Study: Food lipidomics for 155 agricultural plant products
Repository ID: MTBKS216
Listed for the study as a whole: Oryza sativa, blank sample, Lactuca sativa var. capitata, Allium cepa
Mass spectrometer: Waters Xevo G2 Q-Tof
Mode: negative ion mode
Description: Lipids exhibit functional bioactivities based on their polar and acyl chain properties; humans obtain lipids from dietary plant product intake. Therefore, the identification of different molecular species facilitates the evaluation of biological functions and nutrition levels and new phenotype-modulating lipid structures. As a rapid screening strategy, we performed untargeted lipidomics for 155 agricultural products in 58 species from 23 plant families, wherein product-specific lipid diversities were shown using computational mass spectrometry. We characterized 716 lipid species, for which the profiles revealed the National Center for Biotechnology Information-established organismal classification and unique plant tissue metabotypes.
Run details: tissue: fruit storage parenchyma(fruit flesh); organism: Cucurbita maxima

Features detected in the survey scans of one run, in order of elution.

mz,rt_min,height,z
134.035,11.03,2.5e2,-
137.008,11.03,2.4e2,-
159.895,11.03,2.0e2,-
732.448,11.04,4.2e2,-
123.057,11.05,4.0e2,-
320.724,11.05,3.0e2,-
697.474,11.05,3.1e2,-
730.431,11.05,2.8e2,-
699.493,11.06,3.1e2,-
672.463,11.06,4.5e2,-
219.849,11.06,3.7e2,-
142.880,11.06,2.2e2,-
187.945,11.07,2.7e2,-
698.492,11.07,1.9e2,-
106.041,11.08,3.4e2,-
144.881,11.09,4.2e2,-
697.483,11.09,3.2e2,-
767.406,11.09,2.2e2,-
694.455,11.09,3.8e2,-
734.460,11.09,2.8e2,-
182.837,11.09,2.3e2,-
696.470,11.09,1.8e2,-
732.442,11.10,3.9e2,-
737.452,11.10,2.2e2,-
789.405,11.10,2.1e2,-
199.807,11.10,3.3e2,-
146.968,11.11,2.4e2,-
123.054,11.11,2.0e2,-
110.037,11.12,2.1e2,-
254.873,11.12,2.0e2,-
100.933,11.13,2.4e2,-
139.013,11.13,2.0e2,-
142.884,11.13,3.4e2,-
729.413,11.14,2.2e2,-
187.943,11.14,2.2e2,-
694.459,11.14,3.4e2,-
695.465,11.15,4.9e2,1
324.714,11.15,1.9e2,-
673.480,11.15,2.5e2,-
767.424,11.15,2.8e2,-
692.441,11.16,5.8e2,-
137.030,11.16,3.9e2,-
195.810,11.16,4.1e2,-
150.068,11.16,2.5e2,-
672.463,11.17,5.4e2,-
322.714,11.17,4.3e2,-
756.438,11.18,2.8e2,-
485.278,11.18,2.0e2,-
698.491,11.18,2.8e2,-
120.058,11.19,3.0e2,-
160.843,11.19,2.3e2,-
113.000,11.19,2.2e2,-
694.459,11.19,2.3e2,-
485.291,11.20,2.7e2,-
197.807,11.20,4.4e2,-
697.489,11.20,4.3e2,-
174.956,11.20,1.9e2,-
187.942,11.21,3.3e2,-
324.961,11.21,2.4e2,-
727.412,11.22,2.9e2,-
139.008,11.22,3.6e2,-
195.812,11.22,3.5e2,-
692.436,11.22,3.5e2,-
136.053,11.22,2.3e2,-
157.932,11.23,3.2e2,-
732.449,11.23,2.7e2,-
324.717,11.23,4.5e2,-
754.427,11.24,3.6e2,-
672.472,11.24,4.7e2,-
322.717,11.25,3.2e2,-
696.461,11.25,2.9e2,-
199.803,11.25,2.3e2,-
286.759,11.25,2.0e2,-
320.712,11.25,4.1e2,-
322.714,11.25,3.4e2,-
124.054,11.25,2.3e2,-
182.838,11.26,4.9e2,-
107.024,11.27,4.3e2,-
123.056,11.27,3.6e2,-
695.456,11.28,5.6e2,-
696.482,11.28,4.6e2,-
320.718,11.28,4.0e2,-
727.416,11.28,3.9e2,-
142.883,11.29,4.1e2,-
127.052,11.29,2.7e2,-
199.804,11.29,2.4e2,-
697.485,11.29,5.3e2,-
767.409,11.30,2.6e2,-
124.051,11.30,4.3e2,-
100.933,11.31,3.2e2,-
181.937,11.31,3.2e2,-
146.963,11.31,2.2e2,-
144.883,11.32,6.1e2,-
106.040,11.32,2.4e2,-
673.473,11.32,2.2e2,-
754.419,11.32,2.5e2,-
697.491,11.33,3.7e2,-
136.053,11.33,2.1e2,-
767.431,11.33,6.1e2,-
732.432,11.33,3.7e2,-
320.711,11.34,4.6e2,-
322.720,11.34,2.9e2,-
696.471,11.34,2.6e2,-
240.875,11.35,2.4e2,-
123.056,11.35,2.0e2,-
195.813,11.36,5.0e2,-
320.717,11.37,5.1e2,-
695.459,11.37,4.5e2,-
789.407,11.38,2.6e2,-
142.881,11.38,4.0e2,-
767.419,11.39,4.6e2,-
134.035,11.39,4.0e2,-
673.475,11.39,2.2e2,-
732.447,11.40,3.1e2,-
754.417,11.41,3.1e2,-
696.467,11.41,2.2e2,-
196.854,11.41,2.0e2,-
318.712,11.41,1.9e2,-
756.437,11.43,3.4e2,-
100.933,11.43,2.4e2,-
672.466,11.43,4.8e2,-
320.713,11.43,4.3e2,-
195.814,11.43,4.2e2,-
727.415,11.43,3.1e2,-
694.458,11.43,3.0e2,-
187.941,11.43,2.7e2,-
197.810,11.44,4.2e2,-
139.006,11.44,2.6e2,-
694.438,11.44,3.8e2,-
137.036,11.44,2.5e2,-
288.752,11.44,2.5e2,-
123.055,11.44,2.2e2,-
144.883,11.45,6.8e2,-
732.446,11.45,2.2e2,-
134.038,11.45,3.9e2,-
121.031,11.45,1.8e2,-
322.716,11.46,4.0e2,-
106.039,11.46,2.8e2,-
756.446,11.46,2.1e2,-
697.492,11.47,4.2e2,-
767.419,11.47,2.6e2,-
130.040,11.47,2.3e2,-
107.021,11.47,2.2e2,-
136.051,11.47,2.2e2,-
732.431,11.47,2.0e2,-
734.450,11.47,1.9e2,-
695.469,11.47,6.6e2,-
485.288,11.47,3.0e2,-
195.810,11.48,5.1e2,-
737.433,11.48,2.1e2,-
694.455,11.49,3.2e2,-
320.720,11.49,6.3e2,-
197.808,11.50,4.4e2,-
120.020,11.51,2.8e2,-
142.883,11.51,3.2e2,-
240.867,11.51,2.0e2,-
672.474,11.52,5.5e2,-
322.706,11.52,3.5e2,-
324.712,11.52,2.7e2,-
485.286,11.53,2.4e2,-
160.843,11.53,2.8e2,-
727.411,11.53,2.2e2,-
201.960,11.53,2.0e2,-
146.966,11.54,2.7e2,-
695.458,11.54,6.6e2,1
144.882,11.54,3.5e2,-
754.424,11.55,2.2e2,-
732.447,11.55,2.2e2,-
112.997,11.55,2.1e2,-
100.931,11.56,3.3e2,-
755.434,11.56,2.3e2,-
318.715,11.56,1.8e2,-
197.812,11.57,4.3e2,-
767.421,11.57,2.2e2,-
729.411,11.57,2.0e2,-
144.880,11.57,3.4e2,-
195.807,11.57,2.5e2,-
698.480,11.58,5.7e2,-
322.720,11.58,5.0e2,-
142.882,11.58,3.2e2,-
282.918,11.58,2.8e2,-
148.048,11.59,2.5e2,-
672.463,11.59,3.1e2,-
127.051,11.59,2.5e2,-
695.467,11.60,4.9e2,-
732.455,11.60,2.7e2,-
146.966,11.60,4.4e2,-
756.443,11.61,2.9e2,-
255.825,11.61,1.9e2,-
142.884,11.61,3.2e2,-
692.434,11.61,3.2e2,-
187.941,11.62,2.8e2,-
146.970,11.62,2.0e2,-
322.716,11.63,5.7e2,-
692.448,11.63,4.4e2,-
106.041,11.63,2.2e2,-
324.718,11.63,2.1e2,-
124.048,11.63,2.6e2,-
672.473,11.64,5.0e2,1
697.474,11.64,4.3e2,-
144.882,11.64,4.7e2,-
320.716,11.64,4.4e2,-
729.422,11.65,2.3e2,-
123.058,11.65,2.8e2,-
120.060,11.66,1.9e2,-
789.402,11.66,2.5e2,-
219.839,11.66,1.9e2,-
699.499,11.66,2.4e2,-
124.054,11.68,2.5e2,-
112.998,11.68,2.1e2,-
695.463,11.69,5.6e2,-
737.442,11.69,2.7e2,-
219.846,11.69,2.6e2,-
187.939,11.69,2.3e2,-
697.487,11.69,4.3e2,-
195.809,11.69,4.2e2,-
694.443,11.69,3.2e2,-
139.010,11.70,2.6e2,-
134.033,11.70,2.1e2,-
697.471,11.71,3.5e2,-
201.957,11.71,2.9e2,-
778.424,11.71,2.0e2,-
106.041,11.72,3.1e2,-
123.054,11.72,2.1e2,-
694.456,11.72,3.5e2,-
695.478,11.73,3.3e2,-
673.470,11.73,2.6e2,-
732.454,11.73,4.0e2,-
139.005,11.74,2.4e2,-
110.041,11.74,2.0e2,-
100.929,11.74,3.8e2,-
120.059,11.74,2.2e2,-
430.633,11.74,1.9e2,-
130.041,11.75,2.3e2,-
113.001,11.75,2.0e2,-
756.438,11.75,4.1e2,-
127.052,11.75,3.2e2,-
146.965,11.75,2.9e2,-
324.715,11.76,2.8e2,-
754.429,11.77,2.4e2,-
136.053,11.77,2.0e2,-
142.877,11.77,2.0e2,-
695.468,11.77,4.5e2,-
130.038,11.77,2.5e2,-
181.935,11.77,1.9e2,-
318.715,11.78,2.0e2,-
187.941,11.78,2.6e2,-
696.480,11.78,2.4e2,-
139.003,11.78,2.3e2,-
320.720,11.79,4.1e2,-
144.890,11.79,2.2e2,-
672.466,11.79,5.0e2,-
100.932,11.79,3.8e2,-
195.812,11.79,3.6e2,-
697.485,11.79,3.6e2,-
322.716,11.80,6.5e2,-
320.715,11.80,4.8e2,-
732.465,11.80,2.4e2,-
756.441,11.80,2.5e2,-
148.050,11.80,2.7e2,-
112.997,11.81,2.7e2,-
187.939,11.82,3.2e2,-
107.024,11.82,2.5e2,-
160.841,11.82,3.7e2,-
696.466,11.82,2.4e2,-
197.809,11.83,4.0e2,-
694.455,11.83,3.7e2,-
755.449,11.83,3.6e2,-
485.287,11.84,4.0e2,-
195.807,11.84,3.2e2,-
322.717,11.85,4.5e2,-
692.435,11.85,6.6e2,-
697.484,11.86,3.6e2,-
150.065,11.86,2.8e2,-
695.464,11.86,4.4e2,-
768.430,11.87,2.1e2,-
673.476,11.87,2.1e2,-
754.451,11.87,6.4e2,-
112.985,11.87,2.2e2,-
146.962,11.88,3.1e2,-
221.842,11.88,3.0e2,-
696.482,11.88,2.2e2,-
769.428,11.88,2.2e2,-
320.714,11.89,4.6e2,-
694.448,11.90,3.7e2,-
113.002,11.90,2.6e2,-
430.625,11.91,2.2e2,-
697.476,11.92,6.2e2,-
694.438,11.92,3.2e2,-
187.935,11.92,3.1e2,-
240.864,11.92,2.2e2,-
756.457,11.92,1.8e2,-
127.051,11.93,2.2e2,-
187.944,11.94,4.0e2,-
698.496,11.94,3.3e2,-
182.839,11.94,2.3e2,-
789.415,11.94,2.3e2,-
673.475,11.94,2.1e2,-
221.837,11.94,2.3e2,-
485.269,11.95,2.6e2,-
106.039,11.95,2.4e2,-
146.966,11.96,2.7e2,-
134.036,11.96,2.5e2,-
136.052,11.96,4.7e2,-
284.915,11.96,1.9e2,-
754.420,11.97,3.0e2,-
182.831,11.97,1.9e2,-
732.437,11.97,2.9e2,-
124.050,11.97,1.9e2,-
772.414,11.97,1.8e2,-
187.939,11.98,3.1e2,-
107.025,11.98,3.0e2,-
737.444,11.98,2.2e2,-
767.426,11.98,2.1e2,-
697.493,11.98,3.4e2,-
137.031,11.99,2.8e2,-
138.017,11.99,2.8e2,-
673.483,11.99,2.6e2,-
754.437,11.99,2.6e2,-
148.050,11.99,2.4e2,-
197.806,12.00,3.5e2,-
195.815,12.00,2.0e2,-
127.048,12.00,5.1e2,-
158.975,12.00,2.2e2,-
231.932,12.00,2.0e2,-
123.055,12.01,3.5e2,-
195.811,12.01,3.4e2,-
324.712,12.01,2.6e2,-
320.718,12.01,4.6e2,-
692.443,12.02,5.0e2,-
739.475,12.02,2.6e2,-
219.848,12.02,3.4e2,-
255.824,12.02,3.2e2,-
696.471,12.03,2.8e2,-
789.407,12.04,2.7e2,-
767.418,12.04,5.1e2,-
197.810,12.05,5.1e2,-
169.872,12.05,2.2e2,-
729.422,12.05,2.0e2,-
162.891,12.05,1.8e2,-
732.456,12.05,3.2e2,-
219.846,12.05,2.6e2,-
377.275,12.05,1.9e2,-
697.485,12.06,3.9e2,-
754.428,12.06,3.5e2,-
732.438,12.06,2.2e2,-
318.723,12.06,1.9e2,-
694.457,12.07,4.1e2,-
139.004,12.07,2.8e2,-
146.966,12.07,2.7e2,-
673.486,12.07,1.8e2,-
187.943,12.08,3.5e2,-
182.838,12.08,2.1e2,-
130.038,12.08,2.9e2,-
322.716,12.09,4.8e2,-
485.285,12.09,3.4e2,-
110.031,12.09,2.2e2,-
100.933,12.09,1.8e2,-
492.097,12.09,2.4e2,-
768.435,12.10,1.9e2,-
692.444,12.10,4.8e2,-
221.841,12.11,2.9e2,-
121.028,12.11,2.2e2,-
673.480,12.11,2.2e2,-
195.809,12.13,5.6e2,-
142.882,12.13,5.6e2,-
696.484,12.13,2.4e2,-
146.968,12.14,3.4e2,-
754.439,12.14,3.9e2,-
187.942,12.15,4.1e2,-
197.811,12.15,3.2e2,-
221.838,12.15,3.1e2,-
729.424,12.15,2.0e2,-
734.475,12.15,3.1e2,-
130.044,12.15,2.3e2,-
697.489,12.16,6.4e2,-
692.453,12.16,6.1e2,-
320.720,12.16,4.6e2,-
123.056,12.16,2.4e2,-
197.807,12.18,3.3e2,-
696.485,12.18,2.3e2,-
146.966,12.18,2.3e2,-
727.421,12.19,3.4e2,-
125.034,12.19,1.9e2,-
127.055,12.19,1.8e2,-
322.717,12.19,4.0e2,-
692.439,12.19,3.8e2,-
767.423,12.19,2.9e2,-
754.429,12.20,3.2e2,1
110.031,12.20,2.4e2,-
106.039,12.20,4.2e2,-
197.809,12.20,3.7e2,-
694.466,12.20,3.3e2,-
199.801,12.20,3.3e2,-
320.713,12.20,3.2e2,-
219.844,12.21,4.1e2,-
124.050,12.21,2.0e2,-
142.882,12.22,2.7e2,-
158.975,12.22,2.0e2,-
789.413,12.22,1.8e2,-
